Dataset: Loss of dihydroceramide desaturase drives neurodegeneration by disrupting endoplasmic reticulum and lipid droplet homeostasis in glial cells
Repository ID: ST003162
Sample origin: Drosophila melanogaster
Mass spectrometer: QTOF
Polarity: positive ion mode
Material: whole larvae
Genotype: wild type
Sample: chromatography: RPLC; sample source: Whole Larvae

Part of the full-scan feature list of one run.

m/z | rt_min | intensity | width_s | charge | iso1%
368.425 | 0.59 | 5.6e4 | 1 | 1 | 28
130.109 | 0.59 | 1.9e4 | 30 | - | -
201.102 | 0.60 | 2.4e4 | 6 | 1 | 12
200.095 | 0.61 | 1.4e4 | 8 | - | -
141.113 | 0.62 | 2.0e4 | 28 | - | -
102.128 | 0.66 | 2.7e6 | 29 | - | -
88.112 | 0.67 | 4.6e5 | 29 | - | -
103.131 | 0.69 | 1.7e5 | 29 | - | -
116.144 | 0.69 | 1.1e5 | 31 | - | -
103.955 | 0.75 | 1.2e4 | 26 | - | -
89.115 | 0.76 | 2.9e4 | 29 | - | -
130.159 | 0.89 | 1.2e4 | 30 | - | -
1260.553 | 1.01 | 1.6e4 | 7 | - | -
1260.644 | 1.02 | 1.5e4 | 7 | - | -
1260.374 | 1.02 | 1.3e4 | 7 | - | -
1386.508 | 1.02 | 1.3e4 | 7 | - | -
1260.737 | 1.02 | 1.2e4 | 9 | - | -
1260.463 | 1.03 | 1.7e4 | 8 | - | -
1053.687 | 1.03 | 1.4e4 | 7 | - | -
1053.759 | 1.03 | 1.3e4 | 6 | - | -
198.953 | 1.03 | 1.2e4 | 40 | - | -
352.935 | 1.04 | 1.5e4 | 39 | - | -
983.443 | 1.04 | 1.3e4 | 6 | 1 | 31
1053.546 | 1.04 | 1.2e4 | 6 | - | -
983.374 | 1.04 | 1.2e4 | 6 | - | -
1053.831 | 1.04 | 1.1e4 | 6 | 1 | 78
176.971 | 1.05 | 4.1e4 | 41 | - | -
1053.616 | 1.05 | 1.5e4 | 6 | - | -
1134.664 | 1.05 | 1.1e4 | 5 | - | -
983.308 | 1.05 | 1.1e4 | 6 | 3 | 125
1118.356 | 1.05 | 1.7e4 | 7 | - | -
1118.055 | 1.06 | 2.0e4 | 8 | - | -
1118.157 | 1.06 | 2.0e4 | 8 | - | -
1118.256 | 1.06 | 1.9e4 | 7 | - | -
1162.433 | 1.07 | 2.3e4 | 9 | - | -
1016.688 | 1.07 | 2.0e4 | 7 | - | -
1016.506 | 1.07 | 2.0e4 | 8 | - | -
1328.207 | 1.07 | 1.6e4 | 9 | - | -
1016.870 | 1.07 | 1.4e4 | 8 | - | -
1016.416 | 1.07 | 1.4e4 | 9 | - | -
1117.957 | 1.07 | 1.3e4 | 8 | 2 | 95
1162.308 | 1.08 | 2.2e4 | 10 | - | -
1016.597 | 1.08 | 2.1e4 | 8 | - | -
1016.779 | 1.08 | 1.9e4 | 7 | - | -
1162.183 | 1.10 | 2.0e4 | 9 | - | -
1162.058 | 1.10 | 1.6e4 | 9 | 2 | 115
1328.502 | 1.10 | 1.3e4 | 10 | - | -
1328.351 | 1.10 | 1.5e4 | 10 | - | -
1162.684 | 1.10 | 1.4e4 | 9 | - | -
1328.065 | 1.10 | 1.2e4 | 8 | - | -
1530.655 | 1.10 | 1.1e4 | 7 | - | -
1184.364 | 1.11 | 1.2e4 | 6 | - | -
1182.617 | 1.11 | 1.2e4 | 7 | - | -
1183.191 | 1.11 | 1.1e4 | 6 | - | -
1182.906 | 1.12 | 1.4e4 | 6 | - | -
1183.051 | 1.12 | 1.2e4 | 6 | - | -
1184.240 | 1.12 | 1.1e4 | 6 | - | -
1182.761 | 1.13 | 1.4e4 | 6 | - | -
1098.290 | 1.13 | 1.3e4 | 6 | - | -
1098.433 | 1.14 | 1.5e4 | 6 | 1 | 33
1098.719 | 1.14 | 1.2e4 | 6 | - | -
1098.576 | 1.15 | 1.4e4 | 6 | - | -
1210.377 | 1.16 | 3.6e4 | 6 | 1 | 36
1214.974 | 1.16 | 1.8e4 | 6 | - | -
1210.577 | 1.17 | 5.0e4 | 6 | 1 | 21
1210.778 | 1.17 | 4.4e4 | 6 | - | -
1210.978 | 1.17 | 3.3e4 | 6 | - | -
1210.176 | 1.17 | 2.2e4 | 6 | 1 | 108
1215.175 | 1.17 | 1.7e4 | 6 | - | -
1214.774 | 1.17 | 1.6e4 | 6 | 1 | 34
1516.974 | 1.17 | 1.3e4 | 6 | 2 | 116
1215.374 | 1.17 | 1.3e4 | 6 | - | -
1264.757 | 1.17 | 1.2e4 | 7 | 1 | 36
1512.716 | 1.18 | 1.1e4 | 8 | 2 | 113
1252.838 | 1.20 | 1.9e4 | 5 | 1 | 19
1253.439 | 1.20 | 1.1e4 | 5 | - | -
1253.038 | 1.20 | 1.8e4 | 6 | - | -
1044.032 | 1.20 | 1.6e4 | 5 | 3 | 117
1252.637 | 1.20 | 1.5e4 | 6 | 1 | 49
1253.238 | 1.20 | 1.4e4 | 6 | - | -
968.961 | 1.26 | 3.8e4 | 5 | 2 | 102
646.311 | 1.26 | 1.3e4 | 5 | 3 | 95
608.089 | 1.27 | 4.8e4 | 3 | 1 | 20
204.087 | 1.27 | 2.2e4 | 3 | - | -
768.122 | 1.27 | 1.4e4 | 4 | 1 | 30
186.077 | 1.27 | 1.3e4 | 2 | - | -
485.359 | 1.28 | 3.9e4 | 4 | 1 | 31
464.081 | 1.28 | 3.7e4 | 3 | 1 | 18
384.773 | 1.29 | 2.6e4 | 3 | 2 | 45
243.183 | 1.29 | 2.2e4 | 3 | 2 | 30
869.129 | 1.29 | 1.6e4 | 2 | 1 | 29
664.117 | 1.30 | 1.7e5 | 4 | 1 | 23
159.161 | 1.30 | 3.5e4 | 5 | 1 | 9
375.224 | 1.30 | 3.8e4 | 3 | 1 | 16
246.181 | 1.30 | 3.7e4 | 4 | 1 | 15
428.037 | 1.30 | 3.3e4 | 3 | 1 | 12
489.115 | 1.30 | 2.7e4 | 3 | 1 | 15
332.562 | 1.30 | 2.1e4 | 3 | 2 | 27
542.068 | 1.30 | 1.5e4 | 3 | 1 | 16
369.249 | 1.30 | 1.2e4 | 4 | 1 | 20
262.048 | 1.31 | 7.1e5 | 3 | 1 | 10
348.071 | 1.31 | 3.2e5 | 2 | 1 | 13
216.043 | 1.31 | 2.1e5 | 3 | 1 | 8
309.166 | 1.31 | 1.1e5 | 3 | 1 | 13
523.088 | 1.31 | 7.6e4 | 2 | 1 | 20
522.078 | 1.31 | 4.8e4 | 2 | - | -
136.062 | 1.31 | 4.5e4 | 3 | - | -
199.016 | 1.31 | 3.2e4 | 3 | 1 | 9
335.074 | 1.31 | 2.2e4 | 3 | 1 | 11
245.021 | 1.31 | 2.1e4 | 3 | - | -
291.130 | 1.31 | 1.9e4 | 3 | 1 | 13
225.016 | 1.31 | 1.4e4 | 3 | - | -
427.095 | 1.31 | 1.3e4 | 3 | 1 | 23
291.153 | 1.31 | 1.2e4 | 3 | - | -
1124.026 | 1.31 | 1.2e4 | 3 | 2 | 134
118.065 | 1.31 | 1.2e4 | 3 | - | -
203.010 | 1.31 | 1.1e4 | 3 | - | -
258.111 | 1.32 | 1.5e5 | 2 | 1 | 9
189.160 | 1.32 | 9.1e4 | 3 | 1 | 11
308.092 | 1.32 | 8.4e4 | 2 | 1 | 12
98.984 | 1.32 | 5.3e4 | 2 | - | -
260.197 | 1.32 | 4.1e4 | 3 | 1 | 14
266.160 | 1.32 | 3.5e4 | 3 | 1 | 12
130.121 | 1.32 | 2.2e4 | 3 | - | -
127.039 | 1.32 | 2.0e4 | 3 | - | -
243.026 | 1.32 | 1.6e4 | 3 | - | -
434.061 | 1.32 | 1.4e4 | 2 | - | -
276.156 | 1.32 | 1.3e4 | 2 | - | -
205.154 | 1.32 | 1.2e4 | 3 | - | -
80.973 | 1.32 | 1.1e4 | 2 | - | -
175.120 | 1.33 | 1.4e6 | 3 | 1 | 7
184.074 | 1.33 | 9.0e5 | 2 | 1 | 5
175.143 | 1.33 | 6.4e5 | 2 | 1 | 8
217.130 | 1.33 | 1.2e5 | 2 | 1 | 8
84.081 | 1.33 | 1.2e5 | 3 | 1 | 6
130.090 | 1.33 | 8.1e4 | 2 | - | -
123.055 | 1.33 | 7.3e4 | 3 | 1 | 7
161.129 | 1.33 | 5.6e4 | 3 | - | -
203.149 | 1.33 | 4.3e4 | 3 | - | -
147.113 | 1.33 | 3.8e4 | 3 | 1 | 7
283.019 | 1.33 | 3.6e4 | 3 | - | -
125.000 | 1.33 | 3.5e4 | 2 | - | -
255.098 | 1.33 | 3.1e4 | 3 | 1 | 15
170.093 | 1.33 | 2.7e4 | 2 | 1 | 7
158.092 | 1.33 | 2.1e4 | 3 | 1 | 9
604.164 | 1.33 | 1.6e4 | 2 | - | -
162.113 | 1.34 | 4.8e5 | 6 | 1 | 7
188.176 | 1.34 | 9.9e4 | 3 | - | -
284.030 | 1.34 | 8.6e4 | 2 | 1 | 10
358.186 | 1.34 | 4.5e4 | 2 | 1 | 16
527.159 | 1.34 | 2.7e4 | 3 | 1 | 24
100.076 | 1.34 | 1.5e4 | 4 | - | -
330.073 | 1.34 | 1.4e4 | 3 | 1 | 11
171.150 | 1.34 | 1.3e4 | 4 | 1 | 12
103.039 | 1.34 | 1.3e4 | 7 | - | -
195.003 | 1.34 | 1.1e4 | 4 | - | -
370.053 | 1.34 | 1.1e4 | 3 | - | -
548.172 | 1.35 | 5.2e4 | 2 | 1 | 19
360.150 | 1.35 | 3.2e4 | 11 | - | -
280.092 | 1.35 | 3.0e4 | 2 | 1 | 10
306.012 | 1.35 | 2.7e4 | 3 | 1 | 9
146.982 | 1.35 | 2.0e4 | 4 | - | -
122.071 | 1.35 | 1.9e4 | 4 | - | -
238.045 | 1.35 | 1.9e4 | 5 | - | -
265.112 | 1.35 | 1.9e4 | 4 | - | -
206.056 | 1.35 | 1.7e5 | 4 | 1 | 7
197.101 | 1.35 | 3.6e4 | 2 | - | -
433.093 | 1.35 | 1.5e4 | 4 | 1 | 18
104.107 | 1.36 | 1.8e6 | 5 | 1 | 5
228.037 | 1.36 | 1.7e4 | 3 | - | -
365.106 | 1.37 | 7.6e5 | 4 | 1 | 13
222.029 | 1.37 | 4.4e4 | 13 | - | -
85.028 | 1.37 | 2.8e4 | 12 | 1 | 5
146.117 | 1.37 | 1.4e4 | 7 | - | -
164.930 | 1.37 | 1.1e4 | 4 | - | -
204.123 | 1.38 | 2.3e5 | 10 | 1 | 10
423.064 | 1.38 | 3.3e4 | 4 | 1 | 14
147.076 | 1.38 | 2.1e4 | 10 | - | -
169.058 | 1.39 | 3.1e4 | 6 | 1 | 9
191.040 | 1.39 | 2.4e4 | 5 | - | -
130.049 | 1.39 | 5.4e4 | 10 | - | -
439.038 | 1.39 | 1.9e4 | 5 | 1 | 16
112.895 | 1.39 | 1.1e4 | 4 | - | -
381.079 | 1.40 | 1.2e5 | 6 | 1 | 12
207.013 | 1.40 | 1.2e4 | 5 | - | -
84.044 | 1.41 | 4.0e4 | 11 | - | -
226.044 | 1.41 | 2.3e4 | 4 | 1 | 11
291.069 | 1.42 | 1.8e4 | 5 | 1 | 12
160.033 | 1.42 | 1.7e4 | 5 | 1 | 7
242.018 | 1.43 | 1.2e4 | 4 | 1 | 14
165.054 | 1.44 | 5.5e4 | 7 | 1 | 14
380.130 | 1.44 | 1.7e4 | 6 | - | -
119.048 | 1.44 | 1.2e4 | 9 | - | -
182.080 | 1.44 | 8.1e4 | 7 | 1 | 11
136.075 | 1.44 | 6.2e4 | 7 | 1 | 11
307.043 | 1.44 | 5.4e4 | 6 | 1 | 12
241.154 | 1.44 | 3.9e4 | 8 | 1 | 13
396.105 | 1.44 | 3.7e4 | 5 | 1 | 22
123.045 | 1.44 | 2.6e4 | 2 | - | -
116.070 | 1.45 | 6.3e5 | 7 | 1 | 6
137.045 | 1.45 | 2.0e4 | 4 | - | -
118.085 | 1.45 | 1.7e4 | 8 | 1 | 9
130.090 | 1.46 | 2.4e4 | 15 | - | -
86.096 | 1.47 | 2.0e5 | 5 | 1 | 6
132.101 | 1.47 | 8.5e4 | 4 | 1 | 10
188.070 | 1.47 | 2.3e4 | 6 | 1 | 14
103.053 | 1.47 | 2.0e4 | 6 | - | -
120.080 | 1.48 | 1.2e5 | 4 | 1 | 9
166.086 | 1.48 | 6.1e4 | 4 | 1 | 11
389.111 | 1.48 | 1.3e4 | 5 | 1 | 22
277.105 | 1.49 | 1.7e4 | 4 | 1 | 13
180.089 | 1.49 | 1.1e4 | 7 | 1 | 12
242.100 | 1.49 | 4.4e4 | 4 | 1 | 11
220.118 | 1.49 | 4.2e4 | 4 | 1 | 12
258.074 | 1.49 | 2.8e4 | 4 | 1 | 14
233.078 | 1.49 | 1.9e4 | 4 | 1 | 15
217.104 | 1.49 | 1.6e4 | 7 | - | -
188.175 | 1.50 | 5.7e4 | 13 | 1 | 13
91.053 | 1.50 | 1.7e4 | 13 | - | -
111.074 | 1.50 | 1.4e4 | 19 | - | -
195.122 | 1.50 | 1.4e4 | 8 | - | -
95.059 | 1.50 | 1.1e4 | 26 | - | -
196.096 | 1.51 | 6.6e4 | 8 | - | -
137.059 | 1.51 | 4.7e4 | 8 | 1 | 10
146.026 | 1.51 | 1.3e4 | 8 | - | -
154.086 | 1.51 | 1.2e4 | 8 | - | -
178.058 | 1.52 | 2.4e4 | 17 | 1 | 8
194.032 | 1.52 | 1.2e4 | 10 | - | -
156.076 | 1.53 | 2.9e5 | 19 | 1 | 7
110.071 | 1.53 | 2.1e5 | 19 | - | -
83.060 | 1.53 | 2.3e4 | 19 | - | -
301.118 | 1.59 | 2.9e4 | 7 | 1 | 15
260.186 | 1.59 | 1.1e4 | 5 | 1 | 18
317.092 | 1.59 | 4.8e4 | 8 | 1 | 14
100.075 | 1.59 | 1.1e4 | 13 | - | -
359.103 | 1.60 | 1.1e4 | 6 | 1 | 20
215.125 | 1.63 | 1.6e5 | 7 | 1 | 10
59.048 | 1.63 | 2.0e4 | 7 | 1 | 5
231.099 | 1.64 | 8.0e4 | 7 | 1 | 10
150.112 | 1.64 | 3.9e4 | 11 | 1 | 8
117.090 | 1.64 | 1.5e4 | 8 | - | -
193.143 | 1.64 | 5.2e4 | 7 | 1 | 13
114.091 | 1.64 | 1.6e4 | 7 | - | -
298.187 | 1.66 | 2.7e4 | 20 | - | -
130.107 | 1.66 | 1.8e4 | 8 | - | -
302.233 | 1.69 | 1.3e4 | 4 | 1 | 19
273.168 | 1.72 | 3.4e4 | 4 | 1 | 16
251.186 | 1.72 | 1.9e4 | 4 | 1 | 15
289.142 | 1.72 | 1.2e4 | 4 | 1 | 16
314.233 | 1.76 | 3.5e4 | 4 | 1 | 19
309.228 | 1.79 | 1.4e4 | 4 | 1 | 20
331.209 | 1.79 | 1.2e4 | 4 | 1 | 19
113.060 | 1.84 | 4.1e4 | 5 | 1 | 8
285.110 | 1.84 | 1.8e4 | 4 | 1 | 15
247.154 | 1.85 | 3.4e4 | 4 | 1 | 14
269.136 | 1.85 | 3.4e4 | 4 | 1 | 13
316.249 | 1.88 | 5.3e4 | 4 | 1 | 19
443.233 | 1.90 | 1.3e4 | 3 | 1 | 24
360.275 | 1.93 | 4.7e4 | 4 | 1 | 22
336.229 | 2.00 | 1.3e5 | 4 | 1 | 21
224.201 | 2.00 | 1.0e5 | 4 | 1 | 18
242.211 | 2.00 | 2.0e4 | 4 | 1 | 21
342.262 | 2.05 | 4.9e4 | 4 | 1 | 22
445.231 | 2.06 | 3.1e4 | 5 | - | -
460.267 | 2.06 | 1.8e4 | 4 | 1 | 28
502.241 | 2.06 | 1.8e4 | 4 | 1 | 31
121.060 | 2.06 | 1.4e4 | 2 | 1 | 13
387.178 | 2.07 | 1.5e5 | 4 | 1 | 21
404.204 | 2.07 | 1.2e5 | 4 | 1 | 22
425.134 | 2.07 | 8.0e4 | 4 | 1 | 23
488.299 | 2.07 | 7.1e4 | 4 | 1 | 31
474.283 | 2.07 | 4.5e4 | 4 | 1 | 46
431.215 | 2.07 | 3.8e4 | 4 | 1 | 26
105.067 | 2.07 | 1.7e4 | 4 | 1 | 11
267.120 | 2.07 | 1.4e4 | 4 | 1 | 21
244.227 | 2.12 | 4.2e4 | 4 | 1 | 15
226.216 | 2.12 | 4.0e4 | 4 | 1 | 17
386.290 | 2.18 | 3.5e4 | 8 | 1 | 24
362.244 | 2.19 | 6.8e4 | 5 | 1 | 22
338.244 | 2.23 | 3.6e4 | 4 | 1 | 23
350.244 | 2.23 | 3.6e4 | 5 | 1 | 21
238.217 | 2.25 | 1.3e4 | 4 | - | -
246.243 | 2.27 | 2.3e4 | 4 | 1 | 17
583.255 | 2.27 | 1.9e4 | 4 | 1 | 34
285.290 | 2.29 | 1.2e4 | 4 | 1 | 18
339.121 | 2.31 | 1.2e4 | 5 | 1 | 20
113.060 | 2.32 | 1.0e5 | 4 | 1 | 7
318.192 | 2.32 | 9.6e4 | 5 | 1 | 16
301.165 | 2.32 | 2.8e4 | 4 | 1 | 18
323.147 | 2.32 | 2.5e4 | 5 | 1 | 15
130.049 | 2.33 | 2.2e4 | 35 | - | -
344.281 | 2.34 | 2.3e5 | 4 | 1 | 20
328.212 | 2.35 | 1.3e4 | 4 | 1 | 20
415.212 | 2.37 | 3.6e4 | 4 | 1 | 27
432.238 | 2.37 | 3.6e4 | 4 | 1 | 25
516.332 | 2.37 | 2.6e4 | 4 | 1 | 37
502.316 | 2.37 | 1.8e4 | 4 | 1 | 35
84.044 | 2.37 | 1.4e4 | 33 | - | -
453.168 | 2.37 | 1.2e4 | 5 | 1 | 30
240.232 | 2.40 | 2.2e4 | 4 | - | -
343.296 | 2.41 | 7.0e4 | 4 | - | -
388.306 | 2.45 | 1.2e5 | 5 | 1 | 22
352.260 | 2.45 | 3.6e4 | 5 | 1 | 21
358.295 | 2.55 | 1.6e4 | 6 | 1 | 22
364.260 | 2.57 | 4.5e6 | 6 | 1 | 21
727.511 | 2.57 | 1.3e4 | 3 | 1 | 43
386.242 | 2.58 | 2.8e4 | 5 | 1 | 23
402.215 | 2.58 | 1.6e4 | 5 | - | -
219.187 | 2.59 | 2.5e4 | 4 | 1 | 18
750.445 | 2.59 | 2.2e4 | 4 | 1 | 44
316.212 | 2.60 | 4.0e4 | 4 | 1 | 19
252.232 | 2.60 | 1.9e4 | 6 | 1 | 20
415.212 | 2.62 | 1.1e4 | 7 | 1 | 27
370.296 | 2.67 | 2.4e5 | 5 | 1 | 21
414.322 | 2.69 | 4.7e4 | 7 | 1 | 27
304.300 | 2.70 | 3.1e4 | 4 | 1 | 25
358.296 | 2.72 | 4.0e4 | 5 | 1 | 23
175.119 | 2.75 | 2.2e4 | 25 | 1 | 9
390.275 | 2.76 | 2.5e4 | 5 | 1 | 23
466.293 | 2.81 | 1.7e4 | 5 | 1 | 25
378.276 | 2.94 | 6.2e4 | 8 | 1 | 24
342.228 | 3.03 | 8.3e4 | 4 | 1 | 20
366.275 | 3.03 | 7.7e4 | 4 | 1 | 22
364.210 | 3.04 | 1.4e4 | 4 | 1 | 24
330.228 | 3.05 | 1.5e4 | 5 | 1 | 18
356.244 | 3.07 | 1.8e5 | 4 | 1 | 20
378.226 | 3.07 | 7.8e4 | 4 | 1 | 20
394.199 | 3.07 | 4.9e4 | 5 | 1 | 22
400.281 | 3.07 | 2.3e4 | 5 | 1 | 26
733.460 | 3.07 | 1.6e4 | 3 | 1 | 37
471.307 | 3.07 | 1.3e4 | 4 | 1 | 27
457.364 | 3.08 | 3.0e4 | 5 | 1 | 28
274.274 | 3.08 | 2.2e4 | 5 | 1 | 19
313.322 | 3.13 | 2.2e4 | 5 | 1 | 22
422.327 | 3.15 | 1.2e4 | 5 | 1 | 24
478.322 | 3.20 | 2.3e4 | 5 | 1 | 41
468.309 | 3.20 | 1.8e4 | 4 | 1 | 25
452.322 | 3.21 | 5.5e4 | 4 | 1 | 25
457.364 | 3.21 | 4.7e4 | 8 | 1 | 29
400.281 | 3.21 | 4.0e4 | 6 | 1 | 24
443.348 | 3.21 | 1.5e4 | 7 | 1 | 29
733.462 | 3.22 | 2.5e5 | 4 | 1 | 39
84.044 | 3.22 | 2.5e4 | 6 | 1 | 10
471.306 | 3.22 | 2.0e4 | 7 | 1 | 28
429.333 | 3.22 | 1.1e4 | 8 | 1 | 33
356.244 | 3.23 | 1.0e6 | 5 | 1 | 21
378.226 | 3.23 | 3.3e5 | 5 | 1 | 21
394.200 | 3.23 | 1.4e5 | 5 | 1 | 19
148.060 | 3.23 | 2.5e4 | 5 | 1 | 9
130.050 | 3.23 | 2.1e4 | 39 | 1 | 8
372.312 | 3.24 | 2.0e6 | 5 | 1 | 20
337.274 | 3.24 | 1.4e4 | 5 | 1 | 25
597.303 | 3.24 | 1.3e4 | 5 | 1 | 31
313.238 | 3.24 | 1.2e4 | 5 | 1 | 25
371.327 | 3.35 | 3.8e4 | 5 | - | -
329.317 | 3.35 | 2.2e4 | 6 | 1 | 22
268.264 | 3.35 | 1.1e4 | 5 | 1 | 20
392.291 | 3.35 | 4.4e4 | 5 | 1 | 22
176.971 | 3.40 | 2.5e4 | 394 | - | -
416.337 | 3.44 | 4.7e4 | 5 | 1 | 26
380.291 | 3.45 | 5.0e4 | 6 | 1 | 24
468.309 | 3.46 | 2.2e5 | 5 | 1 | 23
141.113 | 3.48 | 1.8e4 | 561 | - | -
494.325 | 3.52 | 1.2e5 | 5 | 1 | 26
398.327 | 3.55 | 8.5e5 | 5 | 1 | 25
426.262 | 3.64 | 1.7e4 | 6 | 1 | 23
386.327 | 3.69 | 1.3e4 | 7 | 1 | 25
366.225 | 3.69 | 1.1e4 | 6 | - | -
344.243 | 3.70 | 5.0e4 | 5 | 1 | 20
494.325 | 3.79 | 4.3e5 | 6 | 1 | 26
442.353 | 3.87 | 2.2e4 | 6 | 1 | 29
332.331 | 3.87 | 1.6e4 | 6 | 1 | 29
386.327 | 3.95 | 1.6e4 | 6 | 1 | 25
520.340 | 3.97 | 1.0e5 | 5 | 1 | 27
358.259 | 3.97 | 8.4e4 | 5 | 1 | 21
380.241 | 3.97 | 4.3e4 | 6 | 1 | 23
459.379 | 3.97 | 1.9e4 | 5 | 1 | 26
396.215 | 3.97 | 1.8e4 | 6 | 1 | 22
424.343 | 4.00 | 1.9e5 | 6 | 1 | 24
452.277 | 4.00 | 3.7e4 | 5 | 1 | 23
339.290 | 4.25 | 1.1e4 | 6 | 1 | 28
520.340 | 4.27 | 1.8e5 | 5 | 1 | 26
395.277 | 4.36 | 1.4e4 | 6 | 1 | 23
406.257 | 4.40 | 1.6e4 | 6 | 1 | 27
384.275 | 4.41 | 2.5e4 | 6 | 1 | 27
478.293 | 4.51 | 1.7e4 | 6 | 1 | 25
810.557 | 4.55 | 1.8e4 | 7 | 1 | 44
284.332 | 4.57 | 1.1e5 | 7 | 1 | 20
581.309 | 4.61 | 1.1e4 | 6 | 1 | 28
766.531 | 4.63 | 3.0e4 | 7 | 1 | 41
400.342 | 4.63 | 1.6e4 | 7 | 1 | 27
524.299 | 4.66 | 1.1e4 | 6 | 1 | 23
722.505 | 4.71 | 4.1e4 | 7 | 1 | 41
678.479 | 4.79 | 4.8e4 | 6 | 1 | 37
496.340 | 4.79 | 1.6e4 | 6 | 1 | 27
457.400 | 4.84 | 4.2e4 | 6 | 1 | 30
400.343 | 4.85 | 1.3e6 | 6 | 1 | 24
634.453 | 4.87 | 4.8e4 | 7 | 1 | 36
590.426 | 4.96 | 4.0e4 | 7 | 1 | 34
546.400 | 5.06 | 2.7e4 | 7 | 1 | 35
